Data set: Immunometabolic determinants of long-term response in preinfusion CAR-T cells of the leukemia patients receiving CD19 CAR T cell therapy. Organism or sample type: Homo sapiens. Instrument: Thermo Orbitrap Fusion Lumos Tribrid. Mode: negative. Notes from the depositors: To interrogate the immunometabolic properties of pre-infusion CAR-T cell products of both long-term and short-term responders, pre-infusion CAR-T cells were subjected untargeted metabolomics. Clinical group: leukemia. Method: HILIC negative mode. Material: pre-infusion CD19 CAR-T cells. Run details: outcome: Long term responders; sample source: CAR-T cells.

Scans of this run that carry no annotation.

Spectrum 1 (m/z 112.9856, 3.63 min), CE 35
68.9955, 1.00

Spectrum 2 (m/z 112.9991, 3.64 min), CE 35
68.9954, 1.00

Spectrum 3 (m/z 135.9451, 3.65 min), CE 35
109.9417, 1.00;
135.9447, 0.29

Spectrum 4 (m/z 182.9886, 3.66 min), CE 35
61.9881, 0.24;
68.9955, 1.00;
112.9853, 0.80

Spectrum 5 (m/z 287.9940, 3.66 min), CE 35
59.0135, 1.00;
143.9515, 0.07;
203.9725, 0.14;
227.9726, 0.10

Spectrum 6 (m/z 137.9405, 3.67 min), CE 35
108.0215, 0.05;
111.9372, 1.00;
137.9402, 0.27

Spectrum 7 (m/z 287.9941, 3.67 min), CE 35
59.0135, 1.00;
60.0169, 0.12;
204.9734, 0.09;
228.9737, 0.07

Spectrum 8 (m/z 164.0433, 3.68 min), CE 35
92.0584, 1.00

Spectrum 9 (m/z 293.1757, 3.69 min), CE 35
61.9880, 0.04;
71.0136, 0.04;
177.0918, 0.06;
192.1153, 0.09;
193.1594, 0.12;
205.1232, 0.07;
220.1463, 0.50;
221.1541, 1.00;
232.9243, 0.04;
236.1050, 0.59;
274.8804, 0.06;
293.1760, 0.10

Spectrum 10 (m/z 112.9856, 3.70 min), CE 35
68.9954, 1.00

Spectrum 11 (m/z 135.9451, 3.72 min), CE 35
109.9417, 1.00;
135.9447, 0.27

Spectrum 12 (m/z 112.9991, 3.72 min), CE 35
68.9955, 1.00

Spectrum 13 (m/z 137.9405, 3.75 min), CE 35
108.0213, 0.06;
111.9370, 1.00;
137.9400, 0.30

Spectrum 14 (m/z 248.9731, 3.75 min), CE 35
61.9880, 0.02;
79.9570, 0.01;
92.0586, 0.01;
135.0311, 0.01;
178.9834, 0.01;
248.9728, 1.00

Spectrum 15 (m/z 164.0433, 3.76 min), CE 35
92.0585, 1.00

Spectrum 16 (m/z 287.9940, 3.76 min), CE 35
59.0135, 1.00;
60.0169, 0.12;
204.9735, 0.08;
228.9738, 0.07

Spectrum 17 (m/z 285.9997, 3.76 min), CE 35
59.0135, 1.00;
141.9570, 0.07;
201.9779, 0.12;
225.9780, 0.09

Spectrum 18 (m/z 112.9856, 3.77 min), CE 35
68.9954, 1.00

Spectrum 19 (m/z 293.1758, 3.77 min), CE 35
61.9882, 0.04;
71.0137, 0.04;
136.0891, 0.07;
192.1154, 0.11;
193.1596, 0.12;
205.1229, 0.06;
220.1464, 0.48;
221.1542, 1.00;
232.9242, 0.06;
236.1051, 0.60;
249.1855, 0.04;
293.1761, 0.12

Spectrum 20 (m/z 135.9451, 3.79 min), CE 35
109.9417, 1.00;
135.9447, 0.28

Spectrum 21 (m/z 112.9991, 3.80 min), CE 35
68.9955, 1.00

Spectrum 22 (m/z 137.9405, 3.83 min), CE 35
108.0214, 0.06;
111.9372, 1.00;
137.9402, 0.26

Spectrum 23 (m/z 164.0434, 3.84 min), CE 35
92.0583, 1.00

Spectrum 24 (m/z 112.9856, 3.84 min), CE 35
68.9955, 1.00

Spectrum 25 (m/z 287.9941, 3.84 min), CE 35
59.0135, 1.00;
60.0169, 0.13;
144.9518, 0.04;
204.9734, 0.09;
228.9737, 0.08

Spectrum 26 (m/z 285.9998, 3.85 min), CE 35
59.0135, 1.00;
141.9573, 0.06;
201.9783, 0.12;
225.9781, 0.09

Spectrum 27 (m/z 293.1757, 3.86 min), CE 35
71.0135, 0.05;
136.0889, 0.06;
177.0915, 0.04;
192.1151, 0.10;
193.1592, 0.11;
205.1228, 0.05;
220.1461, 0.48;
221.1540, 1.00;
232.9242, 0.04;
236.1049, 0.66;
249.1853, 0.05;
293.1761, 0.09

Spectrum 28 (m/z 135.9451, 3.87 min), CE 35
109.9417, 1.00;
135.9446, 0.29

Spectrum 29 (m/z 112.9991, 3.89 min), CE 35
68.9955, 1.00

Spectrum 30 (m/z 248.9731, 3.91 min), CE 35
59.0135, 0.01;
61.0227, 0.01;
61.9880, 0.02;
68.9955, 0.01;
73.9020, 0.01;
79.9572, 0.01;
92.0582, 0.01;
112.8480, 0.01;
173.0678, 0.01;
229.1092, 0.01;
248.9727, 1.00

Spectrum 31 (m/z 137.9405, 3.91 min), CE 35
108.0215, 0.06;
111.9372, 1.00;
137.9402, 0.26

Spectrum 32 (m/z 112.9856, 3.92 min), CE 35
68.9954, 1.00

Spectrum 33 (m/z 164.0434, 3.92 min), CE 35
92.0583, 1.00

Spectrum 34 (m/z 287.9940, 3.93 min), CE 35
59.0136, 1.00;
60.0169, 0.11;
203.9727, 0.04;
204.9736, 0.08;
228.9739, 0.07

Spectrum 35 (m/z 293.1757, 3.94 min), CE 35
71.0136, 0.06;
136.0890, 0.07;
177.0916, 0.06;
192.1153, 0.09;
193.1594, 0.13;
205.1230, 0.05;
220.1463, 0.47;
221.1542, 1.00;
236.1051, 0.62;
274.8805, 0.04;
293.1763, 0.08

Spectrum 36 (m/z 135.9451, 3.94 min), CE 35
109.9416, 1.00;
135.9446, 0.28

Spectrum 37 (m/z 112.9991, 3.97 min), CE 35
68.9954, 1.00

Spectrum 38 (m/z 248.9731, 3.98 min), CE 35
56.9064, 0.01;
59.0135, 0.01;
61.9881, 0.02;
70.0950, 0.01;
73.0291, 0.01;
79.9570, 0.01;
85.0890, 0.01;
98.0257, 0.01;
121.9129, 0.01;
129.9668, 0.01;
141.9653, 0.01;
173.2005, 0.01;
178.9835, 0.01;
248.9729, 1.00

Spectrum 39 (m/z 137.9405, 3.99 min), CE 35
108.0213, 0.07;
111.9370, 1.00;
137.9400, 0.28

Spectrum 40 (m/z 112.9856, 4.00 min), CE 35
68.9955, 1.00

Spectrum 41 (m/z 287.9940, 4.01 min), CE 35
59.0135, 1.00;
60.0169, 0.12;
204.9734, 0.08;
228.9738, 0.07

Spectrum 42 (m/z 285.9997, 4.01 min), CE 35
59.0135, 1.00;
141.9570, 0.06;
201.9782, 0.12;
225.9780, 0.09

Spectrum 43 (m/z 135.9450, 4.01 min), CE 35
109.9418, 1.00;
135.9448, 0.29

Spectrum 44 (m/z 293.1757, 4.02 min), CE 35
59.0135, 0.05;
61.9881, 0.04;
71.0135, 0.04;
136.0888, 0.05;
177.0915, 0.04;
192.1151, 0.10;
193.1592, 0.13;
205.1226, 0.07;
220.1461, 0.47;
221.1539, 1.00;
236.1048, 0.61;
249.1855, 0.05;
293.1758, 0.11

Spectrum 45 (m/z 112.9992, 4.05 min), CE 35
68.9954, 1.00

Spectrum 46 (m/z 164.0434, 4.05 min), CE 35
92.0584, 1.00;
134.0234, 0.04

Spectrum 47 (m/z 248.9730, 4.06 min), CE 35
59.0137, 0.01;
61.9881, 0.02;
62.8916, 0.01;
79.9572, 0.01;
86.0312, 0.01;
137.0176, 0.01;
154.8740, 0.01;
182.8865, 0.01;
243.3040, 0.01;
248.9728, 1.00

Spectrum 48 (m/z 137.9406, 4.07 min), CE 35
108.0214, 0.07;
111.9371, 1.00;
137.9401, 0.28

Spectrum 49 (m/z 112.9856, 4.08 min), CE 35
68.9954, 1.00

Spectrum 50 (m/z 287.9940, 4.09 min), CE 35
59.0136, 1.00;
60.0169, 0.12;
204.9738, 0.09;
228.9741, 0.07

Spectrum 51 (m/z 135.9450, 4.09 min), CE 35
92.0252, 0.05;
93.0285, 0.05;
109.9418, 1.00;
135.9448, 0.28

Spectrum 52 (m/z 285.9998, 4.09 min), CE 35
59.0136, 1.00;
141.9573, 0.05;
201.9784, 0.11;
225.9782, 0.09

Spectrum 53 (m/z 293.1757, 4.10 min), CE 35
59.0135, 0.05;
61.9880, 0.05;
71.0135, 0.04;
136.0888, 0.05;
192.1151, 0.09;
193.1592, 0.16;
205.1227, 0.06;
220.1460, 0.50;
221.1539, 1.00;
236.1047, 0.67;
249.1856, 0.05;
293.1756, 0.11

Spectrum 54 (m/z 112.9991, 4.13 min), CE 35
68.9955, 1.00

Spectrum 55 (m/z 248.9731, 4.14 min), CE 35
59.0136, 0.02;
61.9880, 0.02;
70.9926, 0.01;
205.1592, 0.02;
248.9728, 1.00

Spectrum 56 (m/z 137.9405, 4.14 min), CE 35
108.0213, 0.07;
111.9370, 1.00;
137.9400, 0.28

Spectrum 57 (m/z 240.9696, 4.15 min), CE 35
59.0135, 1.00;
87.0083, 0.05

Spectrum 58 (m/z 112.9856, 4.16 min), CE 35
68.9955, 1.00

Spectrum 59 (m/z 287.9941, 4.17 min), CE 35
59.0135, 1.00;
60.0169, 0.13;
204.9733, 0.09;
228.9739, 0.07

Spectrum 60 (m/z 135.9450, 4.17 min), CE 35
92.0252, 0.09;
93.0285, 0.07;
109.9417, 1.00;
135.9447, 0.27

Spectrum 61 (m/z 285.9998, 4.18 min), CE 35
59.0136, 1.00;
141.9572, 0.07;
201.9784, 0.12;
225.9783, 0.09

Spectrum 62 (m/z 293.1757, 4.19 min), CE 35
59.0135, 0.06;
61.9880, 0.05;
71.0135, 0.05;
136.0888, 0.06;
177.0914, 0.05;
192.1150, 0.09;
193.1592, 0.13;
205.1226, 0.05;
220.1460, 0.52;
221.1538, 1.00;
236.1048, 0.71;
249.1851, 0.05;
274.8801, 0.04;
293.1755, 0.11

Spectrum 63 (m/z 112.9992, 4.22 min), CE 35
68.9954, 1.00

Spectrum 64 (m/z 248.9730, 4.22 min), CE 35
59.0135, 0.01;
61.9882, 0.01;
73.0294, 0.01;
112.9855, 0.01;
134.0967, 0.01;
141.9050, 0.01;
204.9811, 0.01;
248.9727, 1.00

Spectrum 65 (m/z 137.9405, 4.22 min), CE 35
108.0214, 0.07;
111.9372, 1.00;
137.9401, 0.27

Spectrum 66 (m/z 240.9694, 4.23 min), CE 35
59.0135, 1.00

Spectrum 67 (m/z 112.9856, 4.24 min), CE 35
68.9955, 1.00

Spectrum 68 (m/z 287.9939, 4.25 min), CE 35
59.0136, 1.00;
60.0169, 0.13;
204.9736, 0.10;
228.9738, 0.07

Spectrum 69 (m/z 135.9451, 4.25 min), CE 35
92.0251, 0.12;
93.0285, 0.11;
109.9417, 1.00;
135.9446, 0.28

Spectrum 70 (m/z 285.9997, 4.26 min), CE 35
59.0136, 1.00;
141.9572, 0.06;
201.9783, 0.11;
225.9783, 0.08

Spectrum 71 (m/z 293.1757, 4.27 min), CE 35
61.9880, 0.05;
71.0135, 0.05;
136.0888, 0.07;
192.1151, 0.11;
193.1593, 0.11;
205.1227, 0.04;
220.1460, 0.48;
221.1538, 1.00;
236.1047, 0.66;
293.1758, 0.11

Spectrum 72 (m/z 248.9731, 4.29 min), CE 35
59.0136, 0.01;
61.9881, 0.02;
179.8048, 0.01;
248.9728, 1.00

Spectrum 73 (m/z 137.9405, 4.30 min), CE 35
108.0215, 0.08;
111.9372, 1.00;
137.9402, 0.29

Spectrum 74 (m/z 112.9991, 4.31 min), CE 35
68.9954, 1.00

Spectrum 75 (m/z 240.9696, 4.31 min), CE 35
59.0135, 1.00

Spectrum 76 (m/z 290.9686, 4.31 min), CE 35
59.0136, 0.18;
61.9881, 1.00;
79.9571, 0.05;
142.9438, 0.07

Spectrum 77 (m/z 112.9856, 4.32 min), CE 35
68.9955, 1.00

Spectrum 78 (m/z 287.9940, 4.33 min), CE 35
59.0135, 1.00;
60.0168, 0.12;
144.9518, 0.04;
204.9731, 0.09;
228.9737, 0.08

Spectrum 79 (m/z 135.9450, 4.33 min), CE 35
92.0251, 0.10;
93.0285, 0.08;
109.9417, 1.00;
135.9447, 0.29

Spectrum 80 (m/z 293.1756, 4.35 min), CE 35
59.0136, 0.05;
61.9881, 0.05;
71.0136, 0.05;
136.0890, 0.04;
177.0918, 0.04;
192.1152, 0.09;
193.1595, 0.09;
205.1228, 0.04;
220.1462, 0.47;
221.1541, 1.00;
236.1050, 0.61;
293.1755, 0.10

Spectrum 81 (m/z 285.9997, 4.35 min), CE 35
59.0135, 1.00;
141.9569, 0.07;
201.9779, 0.13;
225.9781, 0.08

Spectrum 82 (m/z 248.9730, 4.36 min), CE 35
59.0135, 0.01;
61.9881, 0.01;
66.0588, 0.01;
84.0040, 0.01;
112.9852, 0.02;
248.9728, 1.00

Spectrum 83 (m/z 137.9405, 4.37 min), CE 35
108.0213, 0.07;
111.9371, 1.00;
137.9400, 0.26

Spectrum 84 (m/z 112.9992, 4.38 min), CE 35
68.9954, 1.00

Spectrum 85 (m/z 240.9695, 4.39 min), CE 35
59.0135, 1.00;
61.9880, 0.07;
87.0085, 0.04;
197.1538, 0.04

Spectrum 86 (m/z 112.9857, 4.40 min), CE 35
68.9955, 1.00

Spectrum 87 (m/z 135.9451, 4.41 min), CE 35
92.0251, 0.07;
93.0285, 0.06;
109.9417, 1.00;
135.9447, 0.28

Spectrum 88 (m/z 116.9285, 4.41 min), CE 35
59.0136, 0.08;
75.0085, 0.04;
99.9255, 1.00;
116.9282, 0.85

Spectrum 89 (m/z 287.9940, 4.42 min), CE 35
59.0135, 1.00;
60.0169, 0.13;
144.9518, 0.04;
204.9735, 0.09;
228.9741, 0.06

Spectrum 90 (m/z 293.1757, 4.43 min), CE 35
61.9882, 0.07;
71.0136, 0.04;
136.0890, 0.05;
192.1152, 0.10;
193.1595, 0.13;
205.1227, 0.06;
214.9135, 0.05;
220.1463, 0.55;
221.1541, 1.00;
232.9245, 0.06;
236.1050, 0.70;
249.1859, 0.06;
274.8801, 0.06;
293.1757, 0.12

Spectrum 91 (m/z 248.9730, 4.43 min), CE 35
59.0135, 0.02;
59.0482, 0.01;
61.9881, 0.02;
79.0678, 0.01;
87.0282, 0.01;
112.9854, 0.01;
118.9870, 0.01;
134.1801, 0.01;
151.0868, 0.01;
172.9576, 0.01;
176.8446, 0.01;
178.9835, 0.01;
248.9728, 1.00
